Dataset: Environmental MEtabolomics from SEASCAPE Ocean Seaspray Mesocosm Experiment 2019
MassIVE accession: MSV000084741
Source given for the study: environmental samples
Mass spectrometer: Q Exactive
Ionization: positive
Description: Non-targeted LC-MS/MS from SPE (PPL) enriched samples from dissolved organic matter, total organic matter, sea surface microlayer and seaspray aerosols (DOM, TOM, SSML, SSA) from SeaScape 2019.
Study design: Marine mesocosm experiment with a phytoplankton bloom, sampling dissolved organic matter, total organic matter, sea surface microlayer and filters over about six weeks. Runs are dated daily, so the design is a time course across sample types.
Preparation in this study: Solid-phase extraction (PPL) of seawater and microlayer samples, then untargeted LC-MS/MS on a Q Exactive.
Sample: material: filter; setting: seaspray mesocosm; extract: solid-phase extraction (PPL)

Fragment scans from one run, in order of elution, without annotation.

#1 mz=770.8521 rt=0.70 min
90.976 -> 239 | 158.964 -> 486 | 226.951 -> 1000

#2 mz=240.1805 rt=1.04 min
50.044 -> 452 | 89.059 -> 961 | 91.113 -> 542 | 116.108 -> 579 | 124.075 -> 531 | 156.102 -> 628 | 161.998 -> 592 | 185.105 -> 531 | 194.080 -> 1000 | 194.116 -> 940 | 207.987 -> 907 | 212.054 -> 897 | 222.113 -> 696 | 222.148 -> 625

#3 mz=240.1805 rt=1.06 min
55.913 -> 212 | 63.942 -> 198 | 70.918 -> 217 | 89.059 -> 224 | 105.877 -> 246 | 114.054 -> 206 | 134.837 -> 191 | 180.063 -> 188 | 194.045 -> 1000 | 212.054 -> 340 | 216.773 -> 198 | 222.074 -> 322 | 235.894 -> 225 | 237.085 -> 254

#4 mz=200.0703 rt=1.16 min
57.968 -> 325 | 58.058 -> 333 | 60.934 -> 294 | 65.030 -> 292 | 67.059 -> 377 | 89.051 -> 350 | 100.063 -> 319 | 111.908 -> 341 | 124.039 -> 671 | 140.828 -> 361 | 142.159 -> 544 | 149.108 -> 349 | 156.102 -> 1000 | 182.118 -> 510 | 196.145 -> 381

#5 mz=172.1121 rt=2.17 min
51.039 -> 6 | 58.913 -> 6 | 82.915 -> 6 | 83.901 -> 6 | 107.950 -> 10 | 108.885 -> 7 | 109.100 -> 12 | 125.959 -> 17 | 126.037 -> 153 | 126.127 -> 101 | 127.110 -> 10 | 130.085 -> 11 | 130.965 -> 21 | 148.977 -> 47 | 154.085 -> 10 | 166.985 -> 13 | 168.002 -> 7 | 172.112 -> 1000

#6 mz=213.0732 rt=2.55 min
56.982 -> 16 | 59.037 -> 20 | 92.871 -> 16 | 92.877 -> 17 | 96.911 -> 20 | 110.922 -> 17 | 155.068 -> 20 | 157.100 -> 32 | 167.069 -> 31 | 167.085 -> 32 | 167.991 -> 18 | 171.078 -> 16 | 171.116 -> 34 | 174.931 -> 24 | 196.019 -> 17 | 213.073 -> 1000

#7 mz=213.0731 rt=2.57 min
66.984 -> 18 | 93.941 -> 22 | 107.085 -> 25 | 131.043 -> 24 | 139.038 -> 21 | 139.075 -> 22 | 141.938 -> 26 | 146.810 -> 22 | 157.100 -> 45 | 167.070 -> 33 | 185.096 -> 39 | 195.115 -> 22 | 201.058 -> 22 | 213.073 -> 1000

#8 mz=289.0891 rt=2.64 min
83.995 -> 14 | 103.968 -> 13 | 121.923 -> 14 | 163.027 -> 65 | 203.034 -> 13 | 211.112 -> 15 | 213.884 -> 14 | 231.084 -> 146 | 243.139 -> 13 | 289.089 -> 1000

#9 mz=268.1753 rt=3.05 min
103.039 -> 41 | 114.038 -> 48 | 117.054 -> 105 | 156.076 -> 77 | 172.857 -> 48 | 178.174 -> 55 | 194.225 -> 44 | 239.965 -> 1000 | 245.011 -> 117 | 250.144 -> 90

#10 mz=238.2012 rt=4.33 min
71.894 -> 167 | 98.901 -> 186 | 137.059 -> 503 | 151.064 -> 330 | 154.087 -> 280 | 164.106 -> 362 | 174.091 -> 413 | 175.113 -> 224 | 178.085 -> 273 | 192.102 -> 1000 | 193.122 -> 571 | 220.097 -> 340 | 220.134 -> 268 | 220.170 -> 405

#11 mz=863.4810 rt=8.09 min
69.074 -> 8 | 83.105 -> 9 | 86.078 -> 10 | 169.022 -> 9 | 199.169 -> 9 | 272.030 -> 10 | 273.769 -> 10 | 424.059 -> 9 | 572.234 -> 10 | 863.482 -> 1000

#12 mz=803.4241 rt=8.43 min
124.945 -> 13 | 133.108 -> 13 | 138.982 -> 12 | 140.879 -> 14 | 143.087 -> 12 | 173.022 -> 11 | 244.935 -> 12 | 389.177 -> 14 | 429.074 -> 15 | 456.503 -> 13 | 471.092 -> 13 | 478.406 -> 14 | 501.429 -> 14 | 600.583 -> 13 | 733.595 -> 18 | 745.420 -> 237 | 746.417 -> 80 | 765.491 -> 14 | 779.414 -> 12 | 803.424 -> 1000

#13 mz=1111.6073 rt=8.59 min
64.022 -> 28 | 84.017 -> 26 | 104.086 -> 29 | 175.058 -> 26 | 486.387 -> 26 | 499.024 -> 44 | 520.644 -> 30 | 554.866 -> 32 | 603.261 -> 33 | 895.073 -> 31 | 1011.925 -> 48 | 1111.607 -> 1000

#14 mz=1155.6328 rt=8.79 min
62.088 -> 34 | 71.898 -> 36 | 91.936 -> 34 | 124.146 -> 42 | 128.074 -> 40 | 133.859 -> 43 | 170.220 -> 36 | 207.824 -> 37 | 228.030 -> 35 | 243.033 -> 39 | 315.075 -> 35 | 373.697 -> 44 | 376.871 -> 41 | 418.668 -> 64 | 482.141 -> 42 | 491.574 -> 44 | 534.701 -> 36 | 572.867 -> 40 | 594.133 -> 45 | 703.754 -> 39 | 779.503 -> 39 | 825.928 -> 38 | 1000.552 -> 43 | 1155.630 -> 1000

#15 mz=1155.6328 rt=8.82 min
53.942 -> 41 | 65.992 -> 55 | 132.903 -> 50 | 167.980 -> 47 | 200.220 -> 52 | 261.073 -> 45 | 273.069 -> 53 | 325.253 -> 51 | 365.729 -> 51 | 378.454 -> 54 | 807.492 -> 52 | 812.399 -> 53 | 864.365 -> 51 | 896.254 -> 52 | 984.075 -> 52 | 1039.667 -> 56 | 1111.530 -> 58 | 1155.634 -> 1000

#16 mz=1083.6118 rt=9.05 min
67.024 -> 29 | 74.950 -> 27 | 95.974 -> 32 | 160.018 -> 34 | 160.939 -> 31 | 168.155 -> 30 | 197.071 -> 36 | 199.817 -> 31 | 208.075 -> 32 | 237.262 -> 32 | 292.212 -> 35 | 377.948 -> 32 | 385.242 -> 36 | 408.327 -> 31 | 437.232 -> 32 | 438.275 -> 51 | 468.121 -> 29 | 483.198 -> 38 | 485.041 -> 29 | 522.065 -> 31 | 618.954 -> 53 | 688.824 -> 34 | 744.319 -> 37 | 929.924 -> 33 | 985.639 -> 34 | 1083.613 -> 1000

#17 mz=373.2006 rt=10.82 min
79.054 -> 104 | 95.049 -> 527 | 107.049 -> 126 | 113.060 -> 153 | 121.065 -> 118 | 123.080 -> 157 | 125.059 -> 126 | 131.085 -> 125 | 147.080 -> 160 | 149.096 -> 214 | 151.075 -> 390 | 157.101 -> 113 | 159.065 -> 173 | 161.096 -> 121 | 163.111 -> 107 | 169.086 -> 610 | 171.117 -> 153 | 175.112 -> 168 | 187.112 -> 166 | 189.128 -> 143 | 197.132 -> 109 | 199.112 -> 415 | 203.107 -> 115 | 213.128 -> 154 | 215.143 -> 305 | 217.122 -> 1000 | 231.137 -> 161 | 241.123 -> 127 | 255.137 -> 110 | 259.132 -> 308 | 295.170 -> 187 | 309.185 -> 277 | 313.181 -> 197 | 337.180 -> 160 | 355.191 -> 295 | 373.198 -> 741

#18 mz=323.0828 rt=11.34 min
219.057 -> 22 | 263.047 -> 148 | 264.050 -> 19 | 277.077 -> 6 | 305.073 -> 8 | 323.083 -> 1000

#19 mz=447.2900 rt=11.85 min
446.280 -> 394 | 447.292 -> 1000

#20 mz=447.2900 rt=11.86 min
446.281 -> 360 | 447.292 -> 1000

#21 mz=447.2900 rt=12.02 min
138.957 -> 10 | 447.292 -> 1000

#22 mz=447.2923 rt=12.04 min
138.958 -> 10 | 447.292 -> 1000

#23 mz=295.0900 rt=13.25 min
149.023 -> 18 | 150.027 -> 10 | 189.054 -> 12 | 190.058 -> 11 | 193.049 -> 6 | 217.041 -> 156 | 218.044 -> 13 | 219.057 -> 55 | 220.060 -> 5 | 235.052 -> 12 | 253.107 -> 11 | 254.110 -> 38 | 255.112 -> 25 | 295.088 -> 1000

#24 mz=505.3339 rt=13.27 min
504.322 -> 254 | 505.334 -> 1000

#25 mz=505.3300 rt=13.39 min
138.957 -> 6 | 505.333 -> 1000

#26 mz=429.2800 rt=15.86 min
149.023 -> 6 | 386.222 -> 34 | 387.234 -> 70 | 388.237 -> 7 | 429.281 -> 1000

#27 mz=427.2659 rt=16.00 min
385.220 -> 100 | 386.223 -> 19 | 427.267 -> 1000

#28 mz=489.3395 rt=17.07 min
446.281 -> 8 | 489.340 -> 1000

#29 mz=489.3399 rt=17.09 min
446.281 -> 5 | 489.340 -> 1000

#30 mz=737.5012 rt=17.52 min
385.468 -> 6 | 737.501 -> 1000

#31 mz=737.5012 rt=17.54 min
737.501 -> 1000

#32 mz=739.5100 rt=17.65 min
359.554 -> 13 | 739.507 -> 1000

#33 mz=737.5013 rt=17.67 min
737.502 -> 1000

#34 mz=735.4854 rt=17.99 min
95.076 -> 14 | 735.485 -> 1000

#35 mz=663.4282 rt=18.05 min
149.023 -> 11 | 603.406 -> 20 | 604.404 -> 8 | 663.428 -> 1000

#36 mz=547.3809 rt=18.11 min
489.339 -> 27 | 490.339 -> 6 | 504.318 -> 7 | 547.384 -> 1000

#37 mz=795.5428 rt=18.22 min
795.544 -> 1000

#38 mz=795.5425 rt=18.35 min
795.543 -> 1000

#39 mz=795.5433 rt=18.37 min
795.544 -> 1000

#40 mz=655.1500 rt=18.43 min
149.023 -> 94 | 234.040 -> 45 | 327.078 -> 684 | 328.081 -> 1000 | 329.084 -> 599
